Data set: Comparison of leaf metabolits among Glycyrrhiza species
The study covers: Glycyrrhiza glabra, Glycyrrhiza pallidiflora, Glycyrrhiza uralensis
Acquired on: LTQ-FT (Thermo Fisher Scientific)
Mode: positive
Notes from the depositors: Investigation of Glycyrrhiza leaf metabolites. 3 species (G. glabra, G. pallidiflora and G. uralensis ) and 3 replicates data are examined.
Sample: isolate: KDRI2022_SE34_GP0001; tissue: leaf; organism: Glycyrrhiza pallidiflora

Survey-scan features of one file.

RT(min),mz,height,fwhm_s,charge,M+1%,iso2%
15.52,379.038,2.2e4,7,-,-,-
15.58,377.042,3.1e4,18,-,-,-
15.63,347.131,3.2e4,7,-,-,-
15.66,308.001,3.8e4,7,-,-,-
15.66,298.150,3.0e4,10,-,-,-
15.66,303.105,2.9e4,15,1,19,-
15.66,379.039,2.2e4,10,-,-,-
15.66,342.175,2.1e4,7,-,-,-
15.66,469.354,1.8e4,145,1,35,-
15.69,399.126,2.1e4,12,-,-,-
15.72,235.181,5.8e4,7,-,-,-
15.72,342.176,2.1e4,14,-,-,-
15.75,380.032,4.9e4,14,1,19,-
15.78,354.176,2.3e4,9,-,-,-
15.80,377.041,2.9e4,7,-,-,-
15.89,296.170,1.9e4,8,-,-,-
15.92,301.126,4.8e4,12,1,18,-
15.92,235.177,3.7e4,17,-,-,-
15.95,309.998,4.0e4,85,1,12,28
15.95,342.176,3.4e4,12,1,17,-
15.95,296.170,2.1e4,7,-,-,-
15.95,325.150,1.8e4,12,-,-,-
15.97,347.131,5.3e4,12,1,16,-
16.00,379.039,2.2e4,19,-,-,-
16.03,325.090,2.5e4,10,-,-,-
16.06,380.032,5.3e4,39,1,23,12
16.06,395.059,3.8e4,14,-,-,-
16.06,390.103,2.2e4,14,-,-,-
16.09,235.181,7.9e4,39,-,-,-
16.12,271.188,1.9e4,111,1,24,-
16.17,235.181,7.7e4,5,-,-,-
16.31,309.998,3.8e4,9,1,17,-
16.34,867.215,7.9e4,29,-,-,-
16.34,377.042,3.5e4,46,-,-,-
16.34,609.272,2.6e4,547,-,-,-
16.34,867.198,2.6e4,24,1,61,-
16.34,889.197,2.3e4,24,1,62,21
16.34,867.165,2.1e4,29,1,51,-
16.40,308.001,4.0e4,11,-,-,-
16.40,1032.293,1.9e4,12,1,39,-
16.57,301.126,2.0e4,10,-,-,-
16.63,235.181,6.9e4,7,-,-,-
16.63,433.168,1.8e4,7,-,-,-
16.66,449.224,6.1e4,13,-,-,-
16.74,361.139,2.1e4,7,-,-,-
16.83,308.001,3.9e4,17,-,-,-
16.83,889.197,3.8e4,12,1,49,15
16.83,867.165,3.4e4,14,1,53,11
16.85,433.168,4.2e4,12,1,16,-
16.85,867.198,3.7e4,14,1,56,17
16.85,428.213,2.0e4,14,-,-,-
16.91,315.105,3.4e4,5,-,-,-
16.91,382.170,1.8e4,7,-,-,-
16.94,621.143,3.2e4,10,1,25,-
16.94,599.161,2.3e4,10,1,27,-
17.00,380.032,4.7e4,20,-,-,-
17.00,377.042,3.3e4,28,-,-,-
17.02,1123.679,7.1e4,514,-,-,-
17.10,310.150,5.3e4,22,1,16,-
17.10,309.998,3.0e4,6,-,-,-
17.12,315.105,5.9e4,15,1,13,-
17.12,380.032,5.1e4,12,-,-,-
17.12,1124.682,4.8e4,483,-,-,-
17.12,382.171,4.2e4,14,1,14,-
17.12,404.153,2.8e4,12,1,14,-
17.12,379.039,2.4e4,30,-,-,-
17.12,443.116,2.4e4,12,-,-,-
17.14,377.042,3.2e4,7,-,-,-
17.17,235.181,6.9e4,6,1,20,-
17.25,390.103,2.2e4,21,-,-,-
17.27,377.041,3.2e4,6,-,-,-
17.30,1118.723,2.1e4,602,1,72,-
17.30,363.096,1.9e4,9,-,-,-
17.32,302.129,4.1e4,15,-,-,-
17.34,220.118,2.6e4,15,-,-,-
17.34,520.237,2.6e4,11,1,33,-
17.34,449.224,2.0e4,12,1,31,-
17.37,301.120,6.7e4,14,1,12,-
17.37,298.117,2.5e4,8,-,-,-
17.37,421.134,2.2e4,11,-,-,-
17.37,535.299,2.0e4,11,-,-,-
17.37,641.233,2.0e4,9,-,-,-
17.37,363.096,1.9e4,8,-,-,-
17.40,557.281,8.8e4,9,1,24,-
17.40,301.123,4.3e4,14,1,18,-
17.40,261.133,3.1e4,11,-,-,-
17.40,296.164,2.8e4,12,1,18,-
17.40,579.240,2.1e4,9,1,19,-
17.40,469.354,1.8e4,31,-,-,-
17.43,377.042,3.6e4,15,-,-,-
17.43,449.225,2.7e4,8,1,23,-
17.45,373.077,3.4e4,6,-,-,-
17.45,673.196,3.2e4,11,1,32,-
17.52,395.059,9.0e4,14,1,15,-
17.52,390.103,4.5e4,12,1,13,-
17.52,767.129,2.3e4,11,1,32,-
17.66,377.042,3.5e4,13,-,-,-
17.69,617.127,2.2e4,18,1,38,-
17.69,349.147,2.1e4,8,-,-,-
17.71,444.171,4.2e4,25,-,-,-
17.77,349.147,2.9e4,7,-,-,-
17.85,380.032,5.6e4,61,1,20,13
17.85,621.143,3.4e4,13,1,29,-
17.88,373.077,3.6e4,7,-,-,-
17.88,581.150,2.6e4,12,1,23,-
17.88,599.161,2.3e4,12,1,26,-
17.91,235.181,7.4e4,7,-,-,-
17.91,449.127,5.2e4,23,-,-,-
17.91,377.042,3.9e4,10,-,-,-
17.91,767.129,2.6e4,12,1,35,-
17.91,355.100,1.9e4,7,-,-,-
17.96,235.181,8.6e4,63,-,-,-
17.96,433.168,7.0e4,13,1,21,-
17.99,377.042,3.6e4,27,1,12,73
18.02,428.213,4.3e4,12,-,-,-
18.02,915.199,2.1e4,10,1,43,-
18.05,308.002,4.0e4,6,1,13,-
18.10,235.177,4.6e4,134,-,-,-
18.10,617.127,2.8e4,14,1,30,-
18.10,317.121,2.4e4,9,-,-,-
18.12,355.100,5.2e4,13,1,13,-
18.12,457.096,2.6e4,12,-,-,-
18.15,350.145,2.1e4,13,-,-,-
18.20,235.181,8.8e4,24,-,-,-
18.20,312.165,3.7e4,13,-,-,-
18.20,469.354,1.8e4,45,-,-,-
18.22,411.186,7.2e4,18,1,15,-
18.22,308.001,5.4e4,45,-,-,-
18.24,317.121,4.8e4,12,1,14,-
18.24,395.059,4.3e4,16,-,-,-
18.27,433.156,4.0e4,13,1,12,-
18.27,433.163,2.5e4,12,-,-,-
18.27,428.200,2.1e4,12,1,20,-
18.32,751.191,3.8e4,26,1,31,-
18.34,746.236,5.3e4,24,1,33,-
18.34,469.354,2.0e4,90,-,-,-
18.36,380.032,5.0e4,19,-,-,-
18.36,379.039,2.3e4,18,-,-,-
18.42,457.096,4.6e4,12,-,-,-
18.45,319.136,5.4e4,12,1,12,-
18.52,390.140,1.8e4,16,-,-,-
18.57,377.042,3.3e4,12,-,-,-
18.60,308.001,4.5e4,7,-,-,-
18.63,235.181,9.0e4,5,-,-,-
18.65,395.095,2.4e4,10,-,-,-
18.65,332.134,1.9e4,8,-,-,-
18.85,298.186,2.2e4,9,-,-,-
18.87,235.180,9.1e4,23,-,-,-
18.87,390.103,7.3e4,29,1,12,-
18.87,373.077,6.2e4,25,1,18,-
18.87,303.141,4.1e4,9,-,-,-
18.87,379.039,3.3e4,24,-,-,-
18.87,762.173,2.9e4,12,1,36,-
18.87,675.212,2.8e4,9,1,26,-
18.87,281.160,2.7e4,9,-,-,-
18.87,298.186,2.4e4,12,-,-,-
18.89,767.129,6.6e4,12,1,30,-
18.89,395.048,2.7e4,29,-,-,-
18.89,395.055,2.0e4,27,-,-,-
18.97,380.032,6.0e4,31,-,-,-
18.97,377.042,3.7e4,10,-,-,-
18.97,596.148,2.0e4,18,-,-,-
19.14,374.108,2.2e4,6,-,-,-
19.17,303.107,2.1e4,6,-,-,-
19.22,235.181,1.0e5,26,1,15,-
19.22,379.064,2.8e4,26,1,23,-
19.22,379.039,2.8e4,17,-,-,-
19.25,617.127,1.9e4,12,1,35,-
19.27,235.181,8.6e4,7,1,18,-
19.27,595.145,7.5e4,15,1,45,-
19.27,307.081,5.2e4,17,1,15,-
19.39,627.190,5.5e4,11,1,19,-
19.39,377.042,3.7e4,21,-,-,-
19.39,622.235,2.5e4,12,-,-,-
19.39,303.101,2.3e4,14,1,18,-
19.39,325.090,2.0e4,12,-,-,-
19.43,235.181,9.4e4,15,-,-,-
19.43,303.108,8.9e4,16,1,19,-
19.43,380.032,5.7e4,15,-,-,-
19.43,435.150,4.0e4,7,-,-,-
19.48,261.131,3.4e4,9,-,-,-
19.48,348.134,2.9e4,6,-,-,-
19.51,457.132,2.4e4,12,-,-,-
19.51,343.179,2.0e4,8,-,-,-
19.53,379.039,2.8e4,25,-,-,-
19.56,235.181,9.0e4,6,-,-,-
19.58,435.150,7.8e4,9,-,-,-
19.58,666.318,7.7e4,17,-,-,-
19.58,348.135,5.7e4,17,1,15,-
19.58,342.168,4.7e4,20,1,9,-
19.58,342.173,3.2e4,18,-,-,-
19.58,589.144,2.9e4,17,-,-,-
19.58,687.239,2.6e4,18,-,-,-
19.58,671.244,2.3e4,17,-,-,-
19.61,483.209,2.6e4,18,1,28,-
19.61,776.320,2.0e4,12,-,-,-
19.64,649.292,2.2e4,16,1,31,-
19.64,811.403,1.9e4,9,-,-,-
19.66,435.150,9.3e4,8,1,17,-
19.66,347.123,6.8e4,20,1,16,-
19.66,309.998,4.6e4,46,-,-,-
19.66,377.042,4.1e4,28,-,-,-
19.66,457.132,3.9e4,12,1,23,-
19.66,347.128,3.8e4,18,-,-,-
19.66,781.275,3.4e4,12,1,39,-
19.66,672.277,3.0e4,17,-,-,-
19.66,325.150,2.8e4,15,-,-,-
19.66,667.322,2.7e4,17,-,-,-
19.68,235.181,9.0e4,19,-,-,-
19.71,308.002,4.2e4,9,1,20,-
19.71,344.123,2.5e4,8,-,-,-
19.71,693.256,2.2e4,17,-,-,-
19.74,380.192,2.6e4,12,-,-,-
19.74,385.137,2.2e4,9,-,-,-
19.81,810.400,3.2e4,712,-,-,-
19.95,935.267,6.1e4,15,1,43,18
19.95,379.039,2.5e4,7,1,12,-
19.95,374.108,2.4e4,10,-,-,-
19.95,957.249,2.0e4,15,1,42,-
20.03,383.095,2.8e4,11,-,-,-
20.06,377.042,3.2e4,6,-,-,-
20.06,392.161,1.8e4,6,-,-,-
20.11,759.327,3.8e4,9,1,40,-
20.11,742.277,2.9e4,12,1,25,-
20.11,747.233,2.6e4,12,-,-,-
20.11,369.176,2.2e4,12,-,-,-
20.11,378.140,1.9e4,9,-,-,-
20.13,380.032,4.9e4,6,1,24,-
20.13,386.192,3.5e4,11,1,16,-
20.13,754.371,3.1e4,7,1,54,-
20.13,391.147,2.5e4,11,1,20,-
20.13,271.188,2.3e4,9,-,-,-
20.13,391.154,2.1e4,12,-,-,-
20.13,453.128,2.1e4,7,-,-,-
20.16,377.042,3.3e4,16,-,-,-
20.24,374.108,4.2e4,22,-,-,-
20.26,379.064,3.6e4,24,1,19,-
20.29,271.188,2.3e4,16,-,-,-
20.32,741.204,2.0e4,16,1,67,-
20.40,380.032,5.2e4,17,1,24,-
20.40,377.042,3.7e4,45,-,-,-
20.40,304.139,2.7e4,11,1,19,-
20.43,811.419,4.4e4,792,-,-,-
20.46,767.129,5.3e4,15,1,28,-
20.46,762.173,2.2e4,13,1,41,-
20.46,390.093,2.2e4,26,-,-,-
20.50,390.103,9.6e4,26,1,13,-
20.50,373.077,6.0e4,24,1,18,-
20.50,395.048,3.2e4,26,1,15,-
20.50,395.055,2.6e4,26,-,-,-
20.59,235.181,9.1e4,7,-,-,-
20.59,379.039,3.0e4,31,1,12,49
20.62,379.064,1.8e4,13,-,-,-
20.65,429.210,2.6e4,11,1,28,-
20.68,308.002,4.1e4,7,-,-,-
20.70,374.108,1.9e4,9,-,-,-
20.74,453.208,2.6e4,12,-,-,-
20.83,235.181,9.6e4,65,-,-,-
20.83,577.167,6.9e4,14,1,26,-
20.83,205.094,4.0e4,6,-,-,-
20.83,647.158,1.8e4,15,-,-,-
20.85,205.097,1.0e5,14,-,-,-
20.85,920.277,2.0e4,17,1,48,-
20.87,409.187,3.2e4,4,-,-,-
20.90,205.094,7.1e4,12,1,15,-
20.90,569.234,3.6e4,15,-,-,-
20.90,205.099,2.7e4,12,-,-,-
20.90,286.633,1.8e4,12,-,-,-
20.92,847.278,2.0e4,14,-,-,-
20.92,391.154,2.0e4,12,-,-,-
20.92,1123.363,2.0e4,12,1,60,-
20.95,759.327,6.7e4,7,1,36,-
20.95,625.177,6.5e4,19,1,24,-
20.95,919.273,5.2e4,19,-,-,-
20.95,754.371,4.4e4,7,1,31,-
20.95,591.183,4.4e4,11,-,-,-
20.95,829.268,4.2e4,10,1,42,-
20.95,386.192,3.5e4,12,1,12,-
20.95,609.272,3.0e4,249,-,-,-
20.95,369.176,2.8e4,7,-,-,-
20.95,286.634,2.6e4,7,-,-,-
20.95,391.147,2.5e4,12,1,16,-
20.95,286.627,2.4e4,7,-,-,-
20.97,747.233,4.2e4,11,1,28,-
20.97,246.124,2.0e4,14,-,-,-
21.00,742.278,2.6e4,11,-,-,-
21.02,235.181,8.5e4,6,-,-,-
21.02,611.318,2.3e4,14,-,-,-
21.05,467.188,2.7e4,8,-,-,-
21.05,649.297,2.2e4,9,-,-,-
21.05,429.209,2.2e4,9,-,-,-
21.05,413.142,2.0e4,6,-,-,-
21.05,665.170,1.9e4,12,-,-,-
21.08,379.039,3.2e4,41,-,-,-
21.08,462.233,2.5e4,6,1,42,-
21.08,897.163,1.9e4,12,1,58,-
21.10,652.119,2.5e4,22,1,39,-
21.10,271.188,2.2e4,21,-,-,-
21.10,449.084,1.9e4,9,-,-,-
21.13,235.181,9.0e4,13,1,4,-
21.13,617.110,2.3e4,15,-,-,-
21.13,429.210,2.1e4,7,-,-,-
21.15,674.224,4.1e4,15,1,39,-
21.15,409.074,3.0e4,12,-,-,-
21.15,361.566,1.9e4,24,-,-,-
21.17,387.092,1.8e4,16,1,34,-
21.22,462.234,8.7e4,13,1,22,-
21.22,409.074,4.6e4,7,1,18,-
21.22,448.181,4.1e4,17,1,19,-
21.22,448.189,3.4e4,16,-,-,-
21.22,404.119,3.1e4,9,-,-,-
21.24,379.064,7.2e4,25,1,18,-
21.24,883.210,6.5e4,19,1,51,16
21.24,357.082,5.3e4,29,1,14,-
21.24,374.108,4.1e4,27,-,-,-
21.24,484.087,3.0e4,22,-,-,-
21.24,765.149,2.8e4,16,-,-,-
21.24,823.265,2.2e4,15,-,-,-
21.27,735.139,3.0e4,16,1,35,-
21.27,789.209,2.4e4,10,-,-,-
21.27,627.122,2.0e4,19,-,-,-
21.29,377.041,3.7e4,6,-,-,-
21.34,409.074,3.2e4,13,-,-,-
21.34,382.207,2.0e4,4,-,-,-
21.39,391.155,3.2e4,16,-,-,-
21.45,387.163,3.9e4,11,-,-,-
21.45,377.042,3.9e4,10,-,-,-
21.45,742.277,2.7e4,8,-,-,-
21.47,747.233,4.4e4,10,1,37,-
21.50,380.032,6.1e4,13,1,25,14
21.50,759.327,4.6e4,10,1,54,-
21.50,386.192,2.8e4,12,-,-,-
21.50,754.372,2.8e4,8,-,-,-
21.50,391.147,2.8e4,12,-,-,-
21.50,453.128,2.7e4,10,-,-,-
21.53,387.126,1.0e5,7,1,14,-
21.53,311.995,1.8e4,24,-,-,-
21.56,409.232,3.7e4,7,1,30,-
21.56,799.395,2.8e4,9,1,41,-
21.59,573.252,5.0e4,10,1,23,-
21.59,568.297,4.2e4,10,1,36,-
21.59,347.134,2.4e4,10,-,-,-
21.62,308.001,6.3e4,15,-,-,-
21.62,432.229,3.6e4,7,-,-,-
21.62,271.188,2.8e4,26,-,-,-
21.62,409.249,2.6e4,12,-,-,-
21.62,374.225,2.1e4,7,-,-,-
21.62,305.157,2.0e4,8,-,-,-
21.62,331.102,1.9e4,9,-,-,-
21.65,235.181,7.6e4,7,1,24,-
21.65,391.233,4.4e4,5,1,30,-
21.65,387.116,3.3e4,18,-,-,-
21.65,493.196,2.1e4,11,-,-,-
21.65,229.180,2.0e4,8,-,-,-
21.67,834.508,4.6e4,10,1,33,-
21.67,839.463,3.3e4,11,1,52,-
21.67,426.270,2.4e4,10,-,-,-
21.67,773.381,2.1e4,11,1,49,-
21.67,428.217,1.9e4,10,-,-,-
21.67,311.995,1.8e4,19,-,-,-
21.70,1009.370,9.3e4,9,1,53,17
21.70,382.171,9.1e4,15,1,14,-
21.70,987.388,9.1e4,12,1,54,16
21.70,391.233,5.9e4,7,1,22,-
21.70,373.213,5.5e4,10,1,18,-
21.70,817.481,4.8e4,9,1,35,-
21.70,431.213,4.6e4,13,1,20,-
21.70,377.042,4.6e4,33,-,-,-
21.70,379.039,3.5e4,31,-,-,-
21.70,431.221,3.4e4,14,-,-,-
21.70,229.180,2.6e4,9,-,-,-
21.70,492.227,2.5e4,19,-,-,-
21.70,513.170,2.4e4,9,2,91,-
21.70,960.315,1.9e4,9,-,-,-
21.70,987.324,1.9e4,12,1,63,-
21.70,1004.348,1.8e4,10,1,47,-
21.72,380.032,6.2e4,27,-,-,-
21.74,731.311,6.9e4,10,1,35,-
21.74,726.355,2.6e4,9,-,-,-
21.74,837.447,1.9e4,6,-,-,-
21.74,787.301,1.8e4,10,-,-,-
21.77,323.075,9.3e4,7,-,-,-
21.77,832.492,2.5e4,9,-,-,-
21.79,835.431,2.9e4,7,-,-,-
21.79,724.339,2.8e4,9,-,-,-
21.79,323.067,2.6e4,19,-,-,-
21.79,1187.425,2.3e4,25,-,-,-
21.79,289.580,2.1e4,22,-,-,-
21.79,512.162,1.9e4,13,-,-,-
21.82,1002.398,6.3e4,10,1,62,-
21.82,429.210,5.8e4,12,-,-,-
21.82,346.150,5.4e4,16,-,-,-
21.82,289.569,4.8e4,15,-,-,-
21.82,424.254,3.3e4,10,-,-,-
21.82,780.330,3.3e4,9,-,-,-
21.82,1007.354,3.2e4,12,1,84,-
21.82,813.450,3.1e4,6,-,-,-
21.82,985.372,2.7e4,12,1,65,-
21.82,785.285,2.0e4,10,-,-,-
21.84,729.295,3.7e4,9,1,43,-
